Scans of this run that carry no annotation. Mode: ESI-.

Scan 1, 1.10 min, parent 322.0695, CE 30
strong (>30%): 65.998 80.014 112.038 117.045 124.007 166.045 196.060 276.062 276.080
medium (5-30%): 61.986 71.012 115.025 139.037 147.031

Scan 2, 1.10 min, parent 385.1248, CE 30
strong (>30%): 112.016 124.040 156.067
medium (5-30%): 97.028 112.039 113.063 126.052 138.051 142.051 180.034 185.045 210.039 226.069 226.080

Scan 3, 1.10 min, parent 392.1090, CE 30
strong (>30%): 149.034 223.072
medium (5-30%): 110.025 112.038 142.050 177.031 182.045
weak (<5%): 65.999

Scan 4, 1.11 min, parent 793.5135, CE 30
strong (>30%): 793.516
weak (<5%): 564.326

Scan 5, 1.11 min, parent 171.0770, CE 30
strong (>30%): 59.014

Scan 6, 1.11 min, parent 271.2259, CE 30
strong (>30%): 80.917
medium (5-30%): 96.959 100.933 116.926 225.220
weak (<5%): 43.018 239.007

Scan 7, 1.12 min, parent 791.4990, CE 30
strong (>30%): 791.502
weak (<5%): 405.283 717.517 750.540 788.975

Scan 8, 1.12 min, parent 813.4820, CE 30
strong (>30%): 813.484
weak (<5%): 750.530 791.489 791.516 810.881 810.929

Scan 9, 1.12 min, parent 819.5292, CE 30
strong (>30%): 819.530
weak (<5%): 745.564 785.559 787.580 813.485 813.509

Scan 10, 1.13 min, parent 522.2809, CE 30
strong (>30%): 522.283
medium (5-30%): 333.208 375.229 393.238
weak (<5%): 78.958 143.035 152.997 161.045 226.009 253.204 271.209 315.195 333.237 407.262

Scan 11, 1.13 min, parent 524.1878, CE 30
strong (>30%): 156.066 335.221
medium (5-30%): 124.040 143.035 161.046 169.091 250.070 273.222 317.216 331.263

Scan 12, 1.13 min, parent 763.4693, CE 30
strong (>30%): 763.471

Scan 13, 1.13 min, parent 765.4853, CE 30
strong (>30%): 765.484
weak (<5%): 763.466

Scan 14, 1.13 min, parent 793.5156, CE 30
strong (>30%): 793.519
weak (<5%): 752.568 765.480 790.991

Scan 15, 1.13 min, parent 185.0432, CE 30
strong (>30%): 43.017 79.958 82.962
medium (5-30%): 69.035

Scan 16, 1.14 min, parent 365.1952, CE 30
strong (>30%): 347.257
medium (5-30%): 137.060
weak (<5%): 189.096 329.254

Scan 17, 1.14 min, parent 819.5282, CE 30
strong (>30%): 819.533
weak (<5%): 745.559 785.554

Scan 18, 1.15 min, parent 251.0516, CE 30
strong (>30%): 61.989

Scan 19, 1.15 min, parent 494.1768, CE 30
strong (>30%): 126.058
medium (5-30%): 224.088 227.026 250.072 275.062 405.277

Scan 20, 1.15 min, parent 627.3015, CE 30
strong (>30%): 89.024 117.019
medium (5-30%): 45.036

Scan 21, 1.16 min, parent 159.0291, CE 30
strong (>30%): 43.019

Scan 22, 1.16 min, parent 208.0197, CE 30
strong (>30%): 65.997 79.959 80.961 106.976 151.022 164.081
medium (5-30%): 66.036 162.016

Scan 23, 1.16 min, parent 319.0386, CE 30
strong (>30%): 43.021 146.025 172.049
medium (5-30%): 59.015 97.025 131.042

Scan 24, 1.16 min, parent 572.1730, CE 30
strong (>30%): 258.065
medium (5-30%): 61.989 112.041 138.059 139.080 275.191 276.202 339.127

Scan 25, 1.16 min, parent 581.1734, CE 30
strong (>30%): 223.071
medium (5-30%): 112.039 142.048 149.040 152.991 153.000 177.028 267.057 284.273 346.069 348.126 392.111 392.215 438.283

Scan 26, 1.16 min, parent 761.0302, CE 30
strong (>30%): 122.976 210.009

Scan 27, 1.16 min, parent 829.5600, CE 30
strong (>30%): 708.513 755.571 755.599 771.511 779.577
medium (5-30%): 61.988 275.205 752.576 771.547

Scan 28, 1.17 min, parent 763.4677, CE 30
strong (>30%): 763.473

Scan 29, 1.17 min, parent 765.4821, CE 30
strong (>30%): 765.486
weak (<5%): 763.472

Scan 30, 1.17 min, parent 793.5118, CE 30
strong (>30%): 793.521
weak (<5%): 765.490

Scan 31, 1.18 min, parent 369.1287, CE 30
strong (>30%): 98.025 126.056 140.015 151.994 180.037 198.039
medium (5-30%): 98.008 136.040 141.998 155.033 155.043 185.037 193.054 201.081

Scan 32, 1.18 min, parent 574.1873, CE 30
strong (>30%): 61.989 156.065 185.046 210.041 226.069 278.223 367.113 385.129
medium (5-30%): 126.057 206.018 260.068 385.111

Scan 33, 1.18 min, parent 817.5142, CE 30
strong (>30%): 817.521

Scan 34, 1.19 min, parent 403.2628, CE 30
strong (>30%): 138.056 403.264
medium (5-30%): 78.960 92.015 124.040 141.020 153.031 214.075
weak (<5%): 110.063 125.999 175.037

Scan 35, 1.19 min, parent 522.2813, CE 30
strong (>30%): 393.241 522.284
medium (5-30%): 333.204 375.229
weak (<5%): 78.960 143.035 152.996 161.041 169.085 239.245 271.210 407.252 434.182

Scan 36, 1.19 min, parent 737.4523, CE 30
strong (>30%): 737.452
weak (<5%): 156.065 522.282 548.291 548.325

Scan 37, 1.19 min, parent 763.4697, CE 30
strong (>30%): 763.470

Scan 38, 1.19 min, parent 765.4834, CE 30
strong (>30%): 765.484
weak (<5%): 763.474

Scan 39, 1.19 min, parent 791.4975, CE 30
strong (>30%): 791.501
medium (5-30%): 765.484
weak (<5%): 765.921

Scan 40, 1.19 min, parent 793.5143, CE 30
strong (>30%): 793.516
weak (<5%): 791.509

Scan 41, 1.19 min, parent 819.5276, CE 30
strong (>30%): 819.530
weak (<5%): 793.520

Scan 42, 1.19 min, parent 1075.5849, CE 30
strong (>30%): 117.018 819.538 957.559
medium (5-30%): 89.025 275.200 655.324 673.337 681.343 699.395 819.515 820.117 957.526 1072.175
weak (<5%): 957.594

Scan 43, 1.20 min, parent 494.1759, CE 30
strong (>30%): 126.056
medium (5-30%): 87.009 250.080 317.114 405.264
weak (<5%): 207.139

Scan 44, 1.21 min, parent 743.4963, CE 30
strong (>30%): 743.499
weak (<5%): 481.254 507.268 550.312

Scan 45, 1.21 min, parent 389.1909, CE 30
strong (>30%): 59.013 141.020 156.102 253.025
medium (5-30%): 117.019

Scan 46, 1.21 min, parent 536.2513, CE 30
strong (>30%): 375.228 393.240
medium (5-30%): 78.958 152.997 421.270

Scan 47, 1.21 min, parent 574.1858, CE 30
strong (>30%): 185.046 226.076 367.111 385.127 536.296
medium (5-30%): 61.989 61.997 156.066 208.062 210.037 260.050 276.201 277.216

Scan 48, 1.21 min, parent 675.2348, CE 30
strong (>30%): 593.239 593.271 595.220
medium (5-30%): 283.268 486.309 595.255

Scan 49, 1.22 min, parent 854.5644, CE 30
strong (>30%): 780.590
medium (5-30%): 117.018 736.508 736.534 854.570

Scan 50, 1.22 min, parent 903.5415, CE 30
strong (>30%): 507.230 547.215 763.464 785.434
medium (5-30%): 299.037 536.312 537.254 577.274 726.508 726.537 770.582 785.466 785.494 785.553

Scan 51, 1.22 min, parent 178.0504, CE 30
strong (>30%): 41.002

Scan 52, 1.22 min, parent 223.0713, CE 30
strong (>30%): 41.996 79.956 83.019 149.037 161.097
medium (5-30%): 40.018 96.957

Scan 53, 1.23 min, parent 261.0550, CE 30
strong (>30%): 120.995 166.031 234.038 234.049
medium (5-30%): 59.016 71.012 79.956 96.047 186.018

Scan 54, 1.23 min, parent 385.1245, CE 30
strong (>30%): 124.040 156.067
medium (5-30%): 112.015 112.038 113.057 126.054 138.056 141.055 185.044 197.029 210.040 226.066
weak (<5%): 54.036 110.025

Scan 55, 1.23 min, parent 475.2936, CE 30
strong (>30%): 393.240 448.282
weak (<5%): 188.004

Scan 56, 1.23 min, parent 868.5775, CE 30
strong (>30%): 750.559
medium (5-30%): 89.025 117.018 794.593 868.569

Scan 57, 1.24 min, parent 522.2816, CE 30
strong (>30%): 522.284
medium (5-30%): 375.227 393.241
weak (<5%): 78.958 143.033 152.997 333.205

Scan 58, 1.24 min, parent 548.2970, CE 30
strong (>30%): 548.302
medium (5-30%): 401.245 419.249
weak (<5%): 78.959 143.038 152.996 359.219 377.241 393.223 419.273 522.291

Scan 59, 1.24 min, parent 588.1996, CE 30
strong (>30%): 399.143
medium (5-30%): 148.005 156.067 222.080 367.111
weak (<5%): 184.060 199.066 550.305 550.329

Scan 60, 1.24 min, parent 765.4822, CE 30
strong (>30%): 765.485

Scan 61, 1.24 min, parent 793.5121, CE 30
strong (>30%): 793.519

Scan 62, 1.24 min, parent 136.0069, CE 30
strong (>30%): 79.959 80.966 109.947
medium (5-30%): 40.024

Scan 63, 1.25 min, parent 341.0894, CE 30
strong (>30%): 146.075 153.030 208.055 341.088
medium (5-30%): 45.036 65.999 89.027 108.006 109.036 124.008 130.029 154.050 169.048 180.061

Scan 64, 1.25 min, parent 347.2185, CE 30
strong (>30%): 45.035 83.052 111.046 113.044 123.046 133.064 137.062 187.114 231.145 248.979
medium (5-30%): 161.099

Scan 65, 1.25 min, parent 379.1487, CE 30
strong (>30%): 66.000 78.960 112.042 141.056 149.031 164.070 167.145 177.125 181.088 183.104 190.004 283.257 343.223
medium (5-30%): 129.058

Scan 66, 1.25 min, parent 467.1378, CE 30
strong (>30%): 153.030
weak (<5%): 109.041

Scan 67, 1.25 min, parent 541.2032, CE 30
strong (>30%): 156.065
medium (5-30%): 45.037 89.026

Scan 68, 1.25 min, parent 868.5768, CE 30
strong (>30%): 750.545
medium (5-30%): 89.024 117.020 794.567 868.575

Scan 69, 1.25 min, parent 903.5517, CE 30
strong (>30%): 903.553
medium (5-30%): 547.221 763.476 785.459
weak (<5%): 225.004 299.046 507.210 537.255 547.204 547.257 577.236 726.518 763.449 868.592

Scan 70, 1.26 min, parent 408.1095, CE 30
strong (>30%): 87.007
medium (5-30%): 42.002 110.986 128.033 149.036

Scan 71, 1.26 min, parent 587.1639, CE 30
strong (>30%): 148.007
weak (<5%): 331.258 581.305

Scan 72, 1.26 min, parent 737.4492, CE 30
strong (>30%): 737.455
weak (<5%): 548.290

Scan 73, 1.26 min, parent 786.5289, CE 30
strong (>30%): 737.430 750.550 786.537
medium (5-30%): 179.051 726.562

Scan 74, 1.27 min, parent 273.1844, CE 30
strong (>30%): 45.034 101.002
medium (5-30%): 125.030

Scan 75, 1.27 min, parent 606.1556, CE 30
strong (>30%): 196.066 240.054 276.078 276.092
medium (5-30%): 134.047 156.064 240.042 246.073 246.085 548.313

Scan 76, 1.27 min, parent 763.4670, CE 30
strong (>30%): 763.471

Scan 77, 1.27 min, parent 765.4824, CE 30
strong (>30%): 765.486
weak (<5%): 763.474

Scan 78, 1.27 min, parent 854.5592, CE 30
strong (>30%): 765.488
medium (5-30%): 736.540 780.595 854.560
weak (<5%): 117.019

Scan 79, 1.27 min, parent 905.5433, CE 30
strong (>30%): 549.232 787.463 905.554
medium (5-30%): 299.046 509.240 577.264 728.538 765.471 765.507 873.582
weak (<5%): 275.200 787.417 792.559 854.601

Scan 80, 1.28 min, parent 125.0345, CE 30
strong (>30%): 42.000

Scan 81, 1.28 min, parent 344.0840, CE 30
strong (>30%): 71.016 112.992 114.996 228.079 300.034
medium (5-30%): 87.010 101.026 114.985 115.040 138.051 172.992 174.017 175.006 199.133

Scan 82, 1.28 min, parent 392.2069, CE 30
strong (>30%): 149.035 177.030 223.071
medium (5-30%): 110.025 112.040 142.051 182.044 392.212

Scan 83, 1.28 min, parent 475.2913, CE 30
strong (>30%): 448.283
medium (5-30%): 393.239

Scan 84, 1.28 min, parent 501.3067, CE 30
strong (>30%): 419.255 474.301
medium (5-30%): 208.037 501.307
weak (<5%): 152.995

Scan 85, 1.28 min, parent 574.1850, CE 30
strong (>30%): 61.989 156.067 185.045 210.042 226.065 342.124 367.115 385.130
medium (5-30%): 112.015 142.052 208.061 278.221 493.313
weak (<5%): 259.062

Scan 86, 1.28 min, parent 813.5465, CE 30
strong (>30%): 61.989 750.530 813.549
medium (5-30%): 753.590

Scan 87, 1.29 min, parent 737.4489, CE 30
strong (>30%): 737.454
weak (<5%): 548.300

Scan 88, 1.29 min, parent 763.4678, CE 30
strong (>30%): 763.471

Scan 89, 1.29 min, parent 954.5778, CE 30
strong (>30%): 763.477 765.484 954.571
medium (5-30%): 836.625
weak (<5%): 922.535

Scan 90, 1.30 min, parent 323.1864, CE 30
strong (>30%): 43.019 66.010 89.026 112.040 113.042 151.987
medium (5-30%): 59.016 66.001

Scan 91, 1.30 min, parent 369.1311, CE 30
strong (>30%): 98.005 126.054 138.042 140.019 151.994 155.034
medium (5-30%): 92.045 108.006 112.036 123.016 136.040 151.028 163.016 182.027

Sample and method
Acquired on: ABI Sciex 6600 TripleTOF
Preparation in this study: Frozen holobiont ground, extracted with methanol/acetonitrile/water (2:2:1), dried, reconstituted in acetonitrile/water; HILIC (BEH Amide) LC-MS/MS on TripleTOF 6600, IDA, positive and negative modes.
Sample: method: HILIC, negative mode; run type: pooled QC; sample source: holobiont; chromatography: HILIC; ACQUITY UPLC BEH Amide (100 x 2.1mm,1.7um); material: Holobiont
Title: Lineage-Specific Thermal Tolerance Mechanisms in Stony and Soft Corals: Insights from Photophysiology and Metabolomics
